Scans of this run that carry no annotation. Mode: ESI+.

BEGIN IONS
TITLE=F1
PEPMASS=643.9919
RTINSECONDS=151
267.9431 7
300.0108 6
302.1722 6
353.9669 7
396.9383 11
412.9655 6
455.9899 8
457.9812 6
462.8527 7
467.2615 8
527.7714 6
578.9826 7
582.0186 10
602.0282 70
602.7421 7
603.0341 17
617.9678 9
639.9806 8
641.0059 100
641.5093 35
641.5637 6
641.9922 10
END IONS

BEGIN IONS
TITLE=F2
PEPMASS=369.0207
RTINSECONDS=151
147.1273 51
185.9418 43
219.9166 40
226.9105 36
227.1262 40
229.9294 42
230.9247 40
247.9358 100
249.0983 41
280.9593 41
288.9164 44
291.9176 58
295.9834 38
305.6990 53
311.9600 47
317.9339 49
329.0081 44
338.0089 59
344.7606 56
348.7129 35
350.0101 73
358.0047 40
END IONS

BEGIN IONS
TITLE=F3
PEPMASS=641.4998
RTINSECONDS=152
132.9915 17
246.8907 15
254.9279 14
290.9267 18
331.9534 20
353.1349 14
364.9602 14
373.9737 26
393.9698 22
397.9652 17
418.9160 18
441.0290 14
460.8251 15
541.0086 22
542.0038 29
555.7999 17
582.0183 23
602.0225 100
603.0209 35
617.9758 27
637.9706 24
641.5062 67
END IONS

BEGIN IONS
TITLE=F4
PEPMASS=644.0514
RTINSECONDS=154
168.9808 15
212.9152 13
229.9262 16
252.9333 10
254.9302 13
296.9371 17
309.9548 10
353.9699 10
371.9727 11
387.6888 11
436.9213 10
459.3219 12
518.0031 17
562.0092 11
583.0175 10
601.9854 17
602.0272 75
603.0278 26
641.0076 100
641.2387 12
641.4941 52
641.9935 11
END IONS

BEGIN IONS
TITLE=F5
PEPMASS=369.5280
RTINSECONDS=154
161.1270 48
185.9517 58
210.9260 48
212.9160 41
228.9230 35
247.9331 100
264.8617 35
265.9485 37
267.9443 33
271.9445 37
281.0737 47
317.9961 67
329.9930 35
338.9590 51
339.0005 72
339.0768 33
342.8445 43
347.3844 35
350.0075 91
357.0187 35
358.0089 49
360.0123 33
END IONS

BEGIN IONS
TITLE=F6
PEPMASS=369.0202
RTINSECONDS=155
180.1832 21
245.9372 22
247.9352 68
267.9352 28
268.9437 22
271.9233 24
286.9454 25
286.9930 21
297.9891 25
307.7237 27
313.9455 48
319.2340 22
331.0066 23
333.9394 25
348.7168 26
348.9690 20
349.0046 100
354.2752 20
356.0336 25
357.4429 23
357.9779 22
369.0257 21
END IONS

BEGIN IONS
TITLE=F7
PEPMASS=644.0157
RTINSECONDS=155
206.9696 1
217.0704 1
252.9310 1
298.0027 1
353.9597 1
370.9970 1
435.9869 1
455.9771 2
458.0044 1
518.0043 1
541.9944 2
551.9135 1
554.5883 1
601.4913 1
601.9400 1
602.0328 8
603.0333 2
604.4734 1
637.9581 2
641.0005 22
641.5074 7
644.0092 100
END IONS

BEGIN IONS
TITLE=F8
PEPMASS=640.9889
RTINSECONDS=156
80.9522 8
181.0360 11
228.9934 10
246.9264 12
247.9345 20
274.9308 12
328.7120 9
369.4354 12
375.9599 9
435.9855 11
478.9940 9
501.9874 9
518.0040 13
538.0126 10
539.9930 18
561.9984 12
562.5962 11
582.0114 25
602.0115 100
603.0212 24
603.7914 11
622.0255 20
END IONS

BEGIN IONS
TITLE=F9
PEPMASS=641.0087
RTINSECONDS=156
120.0827 4
160.9942 4
185.9482 5
206.9732 5
246.9308 5
246.9610 4
264.9332 7
373.9586 4
389.1281 5
397.9630 4
455.9870 9
475.9333 4
520.0080 4
539.9998 7
582.0057 10
585.0734 4
602.0191 37
603.0244 5
617.9745 6
622.0413 4
637.9724 7
641.0042 100
END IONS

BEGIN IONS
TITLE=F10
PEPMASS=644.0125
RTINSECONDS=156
212.9141 3
297.9920 2
298.7328 3
311.9380 3
328.6837 3
352.9657 3
475.4602 2
477.9852 3
517.9974 6
537.9910 3
540.0096 2
562.0217 6
582.0175 8
602.0228 34
604.0452 4
637.9746 3
641.0065 34
641.0899 2
641.2097 3
641.2520 2
641.5070 10
644.0114 100
END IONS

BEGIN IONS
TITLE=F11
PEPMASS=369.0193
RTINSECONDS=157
136.1250 35
247.9467 47
250.9837 53
271.9292 57
286.9966 43
288.6901 37
297.9996 41
309.2715 43
311.9384 37
321.1114 37
322.9813 40
327.9749 51
328.0019 63
338.6502 46
339.0044 38
339.4057 37
348.7290 51
349.0092 100
349.9956 37
353.9593 69
357.9932 40
359.0184 75
END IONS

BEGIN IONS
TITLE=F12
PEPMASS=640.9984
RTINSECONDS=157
183.9631 8
208.9656 7
252.9399 7
287.9620 8
289.9466 8
328.1484 8
357.3405 8
393.9672 7
416.4643 7
455.9983 8
473.0087 7
481.8377 7
517.9939 11
539.9984 15
543.4733 7
573.9877 7
582.0155 17
601.8725 7
602.0226 100
603.0159 8
605.1838 7
641.0030 92
END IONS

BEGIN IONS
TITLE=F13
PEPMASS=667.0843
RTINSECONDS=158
216.9560 6
247.9692 7
251.9532 7
269.9273 7
309.9545 8
324.9549 9
330.0557 7
348.9144 7
375.1251 6
406.9811 7
477.9898 8
540.0073 13
576.7994 8
602.0204 12
604.9155 7
621.8850 8
622.0240 100
623.0233 15
629.9192 7
636.0566 6
640.7598 8
641.0164 18
END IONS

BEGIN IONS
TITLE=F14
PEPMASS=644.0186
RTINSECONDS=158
100.0065 1
243.9398 1
244.9269 1
304.6677 1
332.9273 1
393.9607 1
433.9843 1
517.9917 2
521.9921 1
529.0563 1
538.0020 1
540.0042 2
576.9873 1
582.0079 2
602.0247 15
603.0181 6
624.9918 1
637.9674 1
641.0048 31
641.5015 11
642.0030 3
644.0120 100
END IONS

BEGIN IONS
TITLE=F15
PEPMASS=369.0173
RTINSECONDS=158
195.9996 40
196.9273 42
209.9507 42
243.9418 60
248.9177 49
271.9313 45
278.9725 48
281.0063 49
285.9489 85
286.9915 54
289.9456 60
307.9937 43
308.9960 69
312.0299 54
312.2337 43
318.9861 45
339.2179 46
348.0055 42
348.3125 51
349.0066 100
359.9942 45
367.0071 51
END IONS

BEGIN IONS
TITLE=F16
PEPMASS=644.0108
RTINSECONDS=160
87.0536 2
287.9444 3
393.9754 3
455.9828 2
493.8329 2
495.9654 2
518.0031 4
522.0579 2
542.0024 2
575.9078 2
582.0210 3
602.0203 18
623.1129 2
640.8209 2
641.0021 39
641.5062 9
641.5818 2
642.0138 4
644.0104 100
END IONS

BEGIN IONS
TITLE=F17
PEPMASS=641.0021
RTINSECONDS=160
204.9735 8
246.9230 7
267.9438 5
268.9827 6
289.9373 5
296.9391 9
310.9481 5
333.9548 8
384.9595 5
433.9927 6
518.0030 12
538.0095 7
538.8752 5
540.0074 8
542.0111 6
562.0162 6
582.0281 6
592.8569 5
602.0187 54
603.0174 12
622.0320 9
641.0035 100
END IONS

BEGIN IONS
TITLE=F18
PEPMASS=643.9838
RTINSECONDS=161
206.9768 6
213.9210 5
243.9428 8
246.9226 8
393.9659 5
410.1061 5
436.9672 5
443.1958 5
455.9946 7
512.1517 7
513.8757 5
519.0081 5
562.0098 5
582.0173 12
602.0231 49
603.0349 14
622.0167 12
640.9381 19
641.0038 100
641.0627 8
641.5009 23
641.9948 29
END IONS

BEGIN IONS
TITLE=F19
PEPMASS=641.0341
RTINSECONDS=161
207.9629 7
246.9125 7
252.9693 6
262.9576 7
268.9293 7
308.9861 6
328.0221 7
333.9650 6
368.1996 7
455.9895 20
464.9326 10
473.9202 9
518.0042 14
538.0419 9
540.0212 7
580.7033 6
582.0383 10
602.0253 100
602.9229 6
603.0240 11
619.9689 7
622.0225 10
END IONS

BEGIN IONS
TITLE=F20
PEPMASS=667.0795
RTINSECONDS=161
104.9482 6
247.9302 6
249.9041 11
269.9516 5
291.9451 5
292.0101 6
329.9583 6
351.9613 6
393.9840 7
398.9658 5
475.9724 6
521.0160 5
534.9577 6
538.8255 6
582.0286 7
594.9124 6
602.0222 6
622.0239 100
623.0310 11
624.0454 7
640.9286 7
640.9920 17
END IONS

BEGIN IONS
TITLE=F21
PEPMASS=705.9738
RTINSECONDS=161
88.1179 7
186.9219 5
278.1386 7
289.9481 8
315.0782 9
355.9780 8
385.4305 6
435.3690 7
455.9891 10
564.9539 8
582.0403 6
597.9069 6
601.9058 6
602.0282 37
642.9061 8
643.8150 8
643.9284 12
644.0081 100
645.0082 6
678.9719 9
702.6450 7
705.9764 27
END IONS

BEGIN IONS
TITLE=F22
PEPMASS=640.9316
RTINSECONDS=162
188.0144 15
235.9287 15
312.9871 15
315.9688 22
358.9583 22
371.9602 17
393.9645 23
435.9760 21
519.9979 19
521.9720 16
538.0092 16
538.7427 17
540.0103 17
542.0067 21
543.0195 15
562.0156 19
576.8536 17
581.9997 16
601.9288 18
602.0254 100
603.0242 54
603.3889 17
END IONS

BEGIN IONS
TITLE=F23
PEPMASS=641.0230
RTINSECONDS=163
140.0753 7
184.9676 9
200.9502 12
204.9796 8
227.9970 7
245.8996 7
245.9344 7
269.9405 12
428.8763 8
455.9874 13
460.8083 7
470.5469 7
493.4671 8
518.0018 16
538.0177 8
549.9915 8
562.0114 18
582.0155 14
602.0193 100
603.0291 16
620.7607 8
636.9883 8
END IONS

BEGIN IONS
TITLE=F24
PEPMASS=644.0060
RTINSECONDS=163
116.0772 1
190.0520 1
250.9377 1
267.9451 2
269.9398 1
288.9865 2
316.9397 2
349.0018 1
436.9034 1
518.0002 2
542.0053 1
582.0036 2
592.9581 1
602.0186 16
603.0218 6
620.9692 1
622.0323 4
641.0060 28
641.5053 12
642.0063 4
642.4969 2
644.0111 100
END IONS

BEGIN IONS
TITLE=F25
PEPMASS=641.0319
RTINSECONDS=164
125.9979 7
246.9334 7
247.9362 12
249.0064 9
288.9998 6
289.9421 8
290.9154 9
316.9238 9
395.9600 7
413.9804 7
419.2893 6
457.9866 18
502.3112 7
517.9957 6
532.1637 8
534.7593 7
562.0045 10
569.4545 6
602.0229 100
603.0236 6
620.3552 7
626.9715 6
END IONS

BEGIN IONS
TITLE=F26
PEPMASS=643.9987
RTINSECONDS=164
216.9651 6
254.9329 7
282.7524 6
424.1895 6
430.9347 5
439.0557 5
455.9781 8
457.9929 10
484.4920 6
499.9798 6
517.9974 14
542.0044 5
548.5195 5
558.0132 5
597.9927 5
601.4454 5
602.0230 48
603.0324 12
622.0207 8
641.0023 100
641.5063 22
642.0084 9
END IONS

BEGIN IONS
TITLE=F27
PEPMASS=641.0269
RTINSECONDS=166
246.9190 7
247.9308 8
268.9293 7
309.7226 7
336.9478 16
339.7070 7
349.9584 10
407.0713 7
416.9788 7
455.9847 9
477.9961 8
518.0055 12
520.0086 8
540.0035 13
542.0038 18
562.0005 7
582.0146 18
583.8820 10
602.0227 100
603.0276 13
619.9684 9
622.0125 8
END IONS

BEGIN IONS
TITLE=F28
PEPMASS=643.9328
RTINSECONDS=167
190.0395 4
227.9244 4
309.9517 5
353.9770 5
355.9557 4
393.9703 7
498.4936 4
543.9036 5
547.0374 5
562.0131 7
601.7223 5
602.0250 38
603.0456 10
604.0195 5
617.9687 5
629.0673 4
637.9838 6
639.5963 5
640.8646 4
641.0039 100
641.5087 35
642.0043 12
END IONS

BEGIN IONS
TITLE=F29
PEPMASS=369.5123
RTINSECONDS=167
104.0447 41
138.9799 35
153.1012 32
226.9771 30
229.9217 67
245.9420 78
246.9207 50
247.9379 40
284.9986 35
288.9912 29
328.7381 34
328.9923 61
330.6874 63
338.9962 65
339.2153 37
339.2925 32
348.0132 65
348.3975 48
349.0079 100
349.8197 33
350.0112 48
358.0104 61
END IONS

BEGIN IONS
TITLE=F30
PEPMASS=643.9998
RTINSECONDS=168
243.9424 2
311.9894 2
379.0431 2
393.9867 2
539.9952 2
582.0060 3
602.0245 20
603.0204 4
620.2926 2
628.9722 2
639.9690 2
641.0025 40
641.4963 11
642.0195 4
642.0772 2
644.0085 100
END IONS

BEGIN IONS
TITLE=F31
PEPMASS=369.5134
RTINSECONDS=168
191.9636 22
243.9362 30
244.9315 27
247.9339 45
248.9218 24
268.1710 19
291.1159 20
297.9904 32
309.9514 21
311.9539 28
328.0014 26
328.3867 22
329.9607 25
334.9946 20
338.2955 20
338.7240 24
347.0993 21
347.7411 20
349.0063 100
350.0163 48
350.2214 24
353.9519 23
END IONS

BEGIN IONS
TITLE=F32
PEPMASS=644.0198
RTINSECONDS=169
207.9505 6
223.9863 6
229.9180 7
232.9466 6
247.9344 6
249.9403 6
311.9617 6
329.9516 6
353.9738 7
476.9586 6
500.0021 8
521.9929 8
540.0228 12
581.9893 11
602.0251 68
603.0343 12
622.0403 8
631.4902 8
637.9678 9
641.0035 100
641.5058 22
642.0027 9
END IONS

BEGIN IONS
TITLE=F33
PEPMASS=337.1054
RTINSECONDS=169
143.1257 4
167.0217 7
177.1055 5
180.0648 4
186.9358 5
232.9272 5
247.0828 4
256.9053 5
274.8681 3
309.0489 3
310.9145 3
313.2076 4
315.9026 4
326.9108 4
331.2250 5
335.3168 3
337.1031 100
END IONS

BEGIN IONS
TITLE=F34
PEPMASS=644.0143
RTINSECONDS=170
168.0079 2
180.7783 3
228.9147 2
285.0695 2
291.6803 2
344.8261 2
353.9587 2
455.9914 2
540.0042 2
562.0096 3
565.7014 2
582.0151 3
602.0226 14
602.1370 2
603.0266 4
622.0333 2
623.0229 2
638.8464 2
641.0053 28
641.5058 13
641.9962 3
644.0099 100
END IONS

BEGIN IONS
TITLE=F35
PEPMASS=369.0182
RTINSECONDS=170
120.9846 68
187.9393 57
189.0155 60
208.8897 60
227.9303 57
229.9259 66
246.9259 60
247.9374 51
248.9891 51
266.9318 68
286.8915 53
288.1058 68
290.9275 100
296.9424 62
297.9852 85
309.9546 77
338.7141 57
338.7433 72
346.9511 64
349.0110 62
355.9516 96
360.0062 74
END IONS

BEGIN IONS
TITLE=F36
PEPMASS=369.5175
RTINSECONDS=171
138.9961 25
159.1258 25
187.9556 26
207.9269 23
227.9273 35
244.9326 29
245.9377 26
247.9289 47
288.9901 29
289.9916 28
298.3464 29
298.9890 24
311.9474 28
328.0091 27
329.2097 23
339.0109 52
348.0079 39
348.8803 23
349.0077 100
349.9962 24
358.0083 37
360.0147 28
END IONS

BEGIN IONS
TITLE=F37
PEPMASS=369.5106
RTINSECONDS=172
85.9411 41
100.9756 47
120.9802 46
155.0441 47
214.9103 30
247.9414 100
262.9054 30
267.9812 32
308.9987 34
311.9483 39
318.9878 43
323.8955 38
338.0026 37
339.2479 39
339.9975 34
348.0422 40
349.0022 78
350.8418 33
351.2241 31
355.9618 43
358.0121 44
360.0178 55
END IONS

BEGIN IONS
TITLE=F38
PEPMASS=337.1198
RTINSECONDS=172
110.9804 71
178.0208 51
184.9280 74
195.9035 71
245.0027 57
245.0701 51
247.9408 54
250.7557 63
250.9408 51
274.8851 63
307.3763 80
312.0485 57
312.9277 63
315.0498 100
315.2092 60
317.0253 51
331.0009 89
331.1372 54
335.2373 100
END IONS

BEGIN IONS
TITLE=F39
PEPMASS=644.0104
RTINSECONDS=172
164.9656 2
180.9843 2
183.9889 2
290.9296 2
324.3988 2
467.1354 2
479.9964 2
481.9654 2
489.2477 2
518.0106 3
542.0013 4
566.7591 2
570.8443 3
582.0228 2
583.0081 2
596.4644 2
602.0162 13
641.0048 36
641.4531 2
641.5085 14
641.9979 3
644.0129 100
END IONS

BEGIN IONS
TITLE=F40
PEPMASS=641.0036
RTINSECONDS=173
183.9483 11
232.9939 12
242.9683 11
263.9274 12
321.3666 11
330.9482 10
352.9395 9
435.9871 13
457.9731 15
520.7533 12
539.9959 12
542.0050 15
562.0010 12
573.9767 11
581.7471 10
582.0203 25
602.0210 100
603.0013 12
603.0389 12
617.6050 10
622.0232 17
640.9996 100
END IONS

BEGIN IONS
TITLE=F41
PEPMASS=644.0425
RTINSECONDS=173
230.1793 10
269.9391 11
270.9407 10
323.9656 9
330.7563 9
357.2814 10
455.9966 9
497.9050 10
508.9679 9
516.3266 9
517.9984 18
540.0657 9
541.9925 9
582.0244 15
585.9460 15
597.9544 17
602.0103 57
603.0221 13
637.9770 9
641.0063 100
641.4805 26
641.5158 36
END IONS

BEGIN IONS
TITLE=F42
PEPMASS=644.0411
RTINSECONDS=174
254.9411 6
269.9375 7
299.1448 5
305.9952 6
353.9458 6
354.3033 6
361.9470 5
362.9214 7
388.9741 6
518.0095 10
538.8021 5
540.0048 6
561.9885 7
582.0211 12
601.9266 7
602.0209 49
603.0338 5
617.9672 6
641.0029 100
641.2499 5
641.5037 46
641.9988 11
END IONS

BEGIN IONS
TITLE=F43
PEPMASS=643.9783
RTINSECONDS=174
267.9398 7
269.0194 5
316.9451 9
388.3582 5
474.5716 4
518.0059 8
535.0129 5
538.0029 5
562.0193 9
572.9971 5
577.9653 5
584.4608 5
599.4049 5
602.0217 44
603.0101 5
608.0584 4
617.9232 4
622.0347 5
640.9469 9
641.0026 100
641.5049 17
642.0057 11
END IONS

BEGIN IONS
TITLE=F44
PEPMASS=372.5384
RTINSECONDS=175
140.9578 44
191.9636 40
229.9167 40
230.9422 41
247.9481 52
269.9397 57
309.7143 53
328.9930 76
329.7157 43
329.9619 45
330.7235 51
331.9514 45
333.9431 63
339.0018 60
339.3386 67
349.0076 100
350.0087 48
351.9622 45
355.9476 51
357.9793 48
360.0148 72
371.0362 55
END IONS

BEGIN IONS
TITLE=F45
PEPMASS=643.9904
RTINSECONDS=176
287.9540 8
329.9543 7
342.0243 7
390.8504 7
393.9808 11
448.9853 8
455.9745 7
459.0013 8
476.8347 6
518.0044 9
538.0313 8
542.0212 7
550.4189 8
562.0026 8
587.2416 9
599.9501 8
602.0200 34
603.0417 9
622.0139 7
637.9711 15
641.0093 100
641.5091 43
END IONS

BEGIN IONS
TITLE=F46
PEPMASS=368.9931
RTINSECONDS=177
91.0613 30
120.9809 28
140.9227 29
150.0994 27
183.9569 31
212.9200 32
232.9230 33
235.0555 30
244.9612 32
246.9251 77
247.9328 43
271.9330 50
289.9225 35
296.9974 35
303.9373 29
317.9882 40
328.7072 30
329.0029 63
339.0089 100
348.9505 34
348.9937 58
352.0052 39
END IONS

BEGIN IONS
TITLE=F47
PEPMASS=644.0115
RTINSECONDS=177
145.0957 2
256.0167 2
289.9423 2
373.9643 2
439.9713 2
459.8230 2
480.0119 2
514.9916 2
517.9128 2
518.0189 3
541.9594 2
557.8732 2
578.7365 2
582.0268 3
601.9811 2
602.0204 9
603.0294 3
639.9799 3
641.0079 18
641.5092 5
642.0093 4
644.0110 100
END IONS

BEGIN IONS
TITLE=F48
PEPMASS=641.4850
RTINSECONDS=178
140.0933 19
274.9383 21
286.9449 17
289.9944 18
314.3811 21
347.7749 17
353.9605 16
371.9731 23
387.8388 19
393.9755 16
395.7128 20
413.9794 26
442.8585 30
502.8884 16
518.0048 44
552.0642 17
562.0158 33
598.7104 17
601.9929 68
602.0251 100
605.6772 17
623.0451 19
END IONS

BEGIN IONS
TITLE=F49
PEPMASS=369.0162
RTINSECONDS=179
138.9976 23
149.9559 23
187.0248 21
242.9495 23
247.9325 29
265.9397 29
288.9263 27
294.9162 25
309.2639 23
316.2047 25
318.6927 33
321.6776 23
327.9988 20
328.7078 22
338.0063 28
340.0296 27
340.2167 20
345.8975 25
349.0059 100
349.1613 21
353.9833 21
357.3334 21
END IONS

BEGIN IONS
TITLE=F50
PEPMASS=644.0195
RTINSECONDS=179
125.9955 13
272.0095 9
305.8620 10
371.9610 15
398.8543 9
421.4705 9
467.3910 9
469.0292 10
504.1273 9
518.0193 21
538.0405 10
549.1292 9
588.6495 9
602.0229 81
603.0213 11
617.9553 12
622.0188 9
641.0035 100
641.2543 9
641.3954 9
641.4993 35
642.0060 18
END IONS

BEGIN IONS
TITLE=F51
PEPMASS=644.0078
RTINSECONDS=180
145.0242 3
190.9593 4
207.9580 3
266.9927 4
315.8140 3
324.8873 3
332.9342 3
393.9662 3
437.0612 4
455.9872 5
505.8632 3
562.0117 4
582.0117 5
602.0255 23
603.0156 3
603.0668 3
606.0508 3
622.0351 4
641.0038 25
641.5102 14
642.0065 7
644.0104 100
END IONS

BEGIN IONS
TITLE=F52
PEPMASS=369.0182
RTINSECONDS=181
109.1104 22
156.9980 23
229.9245 58
247.9378 46
284.9920 27
290.3144 33
296.9352 32
306.0301 33
308.0036 28
308.9929 24
310.7222 25
316.9511 24
327.7623 25
331.9467 27
348.0048 34
348.7374 26
349.0063 100
354.3261 22
355.9488 28
357.7292 34
358.0227 24
360.0025 30
END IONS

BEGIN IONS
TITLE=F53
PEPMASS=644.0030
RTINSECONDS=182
254.9333 2
266.9278 2
285.9483 3
310.9550 2
331.9444 2
455.9913 2
501.9939 3
504.3515 2
514.5796 2
521.9894 3
538.0244 2
562.0138 2
577.0684 2
601.9348 2
602.0208 15
603.0168 2
622.0304 3
631.0048 2
641.0037 44
641.5048 7
641.9968 3
644.0118 100
END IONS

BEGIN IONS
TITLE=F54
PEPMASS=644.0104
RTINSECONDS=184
176.9001 2
289.1510 2
371.8622 2
393.9844 2
395.4271 2
418.8611 2
439.1329 2
450.9651 2
519.9971 3
539.5840 2
562.0128 2
582.0342 4
602.0219 14
603.0262 2
611.3439 2
622.0421 5
640.0038 4
640.9447 4
641.0037 24
641.5082 7
642.0035 5
644.0112 100
END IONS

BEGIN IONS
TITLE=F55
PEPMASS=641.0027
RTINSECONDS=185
125.9962 7
131.9620 8
212.9138 10
308.9885 8
395.9636 8
418.3793 8
455.9806 8
469.9623 8
487.1985 8
520.8442 8
543.4957 8
552.0314 8
582.0134 12
593.4136 10
601.3591 9
602.0221 79
603.0277 20
604.0533 10
619.9641 11
621.0098 8
622.0253 9
641.0031 100
END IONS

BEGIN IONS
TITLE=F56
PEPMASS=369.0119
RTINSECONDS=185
84.9658 60
133.9843 63
197.1190 51
209.9462 53
212.9181 58
217.1048 77
229.9228 58
243.9441 68
248.9241 58
271.9380 54
289.9951 58
297.9953 74
321.3660 100
327.9469 56
328.0042 100
329.2004 56
336.9410 51
344.9862 56
345.9330 53
348.0023 60
348.9966 91
355.9794 72
END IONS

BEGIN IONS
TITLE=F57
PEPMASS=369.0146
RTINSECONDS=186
77.0134 47
115.9656 34
175.0608 39
208.9636 42
243.9446 42
245.9365 36
247.9345 58
249.9331 35
292.7961 36
298.7324 31
313.9416 32
328.0050 41
339.0049 50
339.3607 35
340.0066 49
347.7324 30
349.0077 100
350.9984 32
357.9465 50
358.0123 65
359.2531 39
360.0203 66
END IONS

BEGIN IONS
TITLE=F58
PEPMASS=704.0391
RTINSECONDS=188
140.0773 8
167.9490 5
206.9684 6
232.8996 8
259.9111 7
266.9250 6
320.0704 6
329.9582 6
365.2776 6
452.2219 7
461.5200 6
602.0170 13
622.0432 11
626.5854 7
641.5450 5
643.9452 9
644.0084 100
645.0056 26
645.1501 7
646.0140 6
676.8319 5
678.4753 10
END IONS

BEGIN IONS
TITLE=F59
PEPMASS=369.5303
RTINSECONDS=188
120.9819 78
216.9310 40
225.9355 41
229.9246 67
243.9404 40
247.9336 100
248.9399 45
251.9242 54
254.9291 58
269.9386 58
285.9412 39
293.0371 42
306.9900 48
323.8923 40
325.8713 40
338.9998 87
347.7421 51
348.4146 47
349.0084 63
353.0680 53
353.9679 43
355.9582 39
END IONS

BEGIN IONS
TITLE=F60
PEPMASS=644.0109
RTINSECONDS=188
164.9620 2
183.0176 3
230.9321 2
333.9525 2
360.9119 2
388.9450 3
457.9811 2
522.0045 3
540.0023 2
543.0113 2
562.0206 2
582.0226 3
601.2893 2
602.0250 15
603.0417 5
607.0975 3
623.0108 2
640.9148 2
641.0049 40
641.5058 4
642.0169 4
644.0109 100
END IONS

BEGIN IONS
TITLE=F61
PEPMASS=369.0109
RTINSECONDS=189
120.9877 47
139.0026 30
156.1933 26
190.9776 23
221.8768 23
228.9130 27
245.9352 24
246.9211 22
247.9360 73
285.9514 34
296.9392 23
313.9470 34
319.0113 25
329.6690 27
333.4143 38
339.0059 58
339.9973 46
341.3018 34
349.0007 100
358.0084 40
360.0125 75
END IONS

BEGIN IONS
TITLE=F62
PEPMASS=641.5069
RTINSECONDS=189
247.9336 13
311.9480 9
373.9760 8
404.8781 10
455.9861 15
472.1386 10
499.9902 9
521.9955 19
538.0215 13
540.0063 11
562.0118 10
575.8458 10
582.0255 13
601.9317 10
602.0195 100
602.1304 11
622.0040 9
622.0434 11
637.9611 13
639.0523 9
639.9817 15
641.5031 26
END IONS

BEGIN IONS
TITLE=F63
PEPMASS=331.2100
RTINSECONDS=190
82.0356 8
143.0711 5
149.0677 5
161.0417 6
167.0070 5
180.9935 5
213.0839 7
221.9239 8
232.9632 5
254.9394 5
260.9363 6
262.9123 6
275.0092 5
275.9966 8
277.9289 10
287.8555 5
301.1392 5
320.9932 7
329.1957 15
331.2135 100
END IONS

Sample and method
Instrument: impact
Run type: blank
Method: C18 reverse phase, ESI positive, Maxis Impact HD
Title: Malawi Legume Study
